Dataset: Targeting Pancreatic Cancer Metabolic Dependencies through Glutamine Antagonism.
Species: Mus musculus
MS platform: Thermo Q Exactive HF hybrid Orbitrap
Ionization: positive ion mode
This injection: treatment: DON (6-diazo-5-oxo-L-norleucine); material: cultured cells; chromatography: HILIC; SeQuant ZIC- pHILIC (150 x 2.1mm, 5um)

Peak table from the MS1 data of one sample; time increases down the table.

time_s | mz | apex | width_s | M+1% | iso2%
1604 | 212.1521 | 7.3e4 | 7 | - | -
1604 | 121.8868 | 3.4e4 | 12 | - | -
1607 | 212.0385 | 7.6e4 | 36 | - | -
1609 | 212.1502 | 7.6e4 | 32 | - | -
1611 | 274.9095 | 7.9e4 | 112 | - | -
1614 | 193.0947 | 3.2e4 | 30 | - | -
1617 | 212.0342 | 5.3e4 | 17 | - | -
1618 | 212.0405 | 5.9e4 | 19 | 13 | -
1618 | 121.8842 | 3.2e4 | 17 | - | -
1621 | 234.9174 | 2.0e5 | 109 | - | -
1621 | 226.9042 | 4.4e4 | 109 | - | -
1622 | 164.9300 | 1.3e5 | 166 | - | -
1622 | 340.8812 | 3.3e4 | 102 | - | -
1624 | 121.8850 | 3.5e4 | 14 | - | -
1627 | 103.9558 | 8.9e4 | 23 | - | -
1627 | 212.1514 | 6.2e4 | 8 | - | -
1629 | 212.0343 | 6.2e4 | 12 | - | -
1636 | 103.9558 | 8.6e4 | 5 | - | -
1639 | 212.1523 | 5.8e4 | 11 | - | -
1643 | 212.1494 | 6.2e4 | 7 | - | -
1643 | 252.0482 | 5.9e4 | 69 | - | -
1647 | 212.0407 | 6.2e4 | 7 | - | -
1647 | 228.1957 | 3.2e4 | 104 | - | -
1648 | 212.1512 | 7.6e4 | 18 | - | -
1650 | 103.9557 | 9.5e4 | 16 | - | -
1651 | 212.0343 | 7.2e4 | 24 | - | -
1651 | 212.1493 | 5.8e4 | 10 | - | -
1651 | 121.8863 | 3.7e4 | 7 | - | -
1655 | 121.8864 | 3.2e4 | 8 | - | -
1663 | 212.0343 | 7.1e4 | 29 | - | -
1666 | 103.9557 | 8.3e4 | 15 | - | -
1670 | 212.1499 | 7.7e4 | 22 | - | -
1673 | 212.0404 | 6.7e4 | 7 | - | -
1677 | 121.8849 | 3.6e4 | 18 | - | -
1680 | 103.9557 | 8.4e4 | 19 | - | -
1680 | 212.0387 | 8.2e4 | 25 | 12 | -
1688 | 212.1516 | 7.3e4 | 36 | - | -
1690 | 212.0401 | 7.2e4 | 27 | - | -
1693 | 103.9557 | 7.8e4 | 10 | - | -
1693 | 121.8833 | 3.3e4 | 11 | - | -
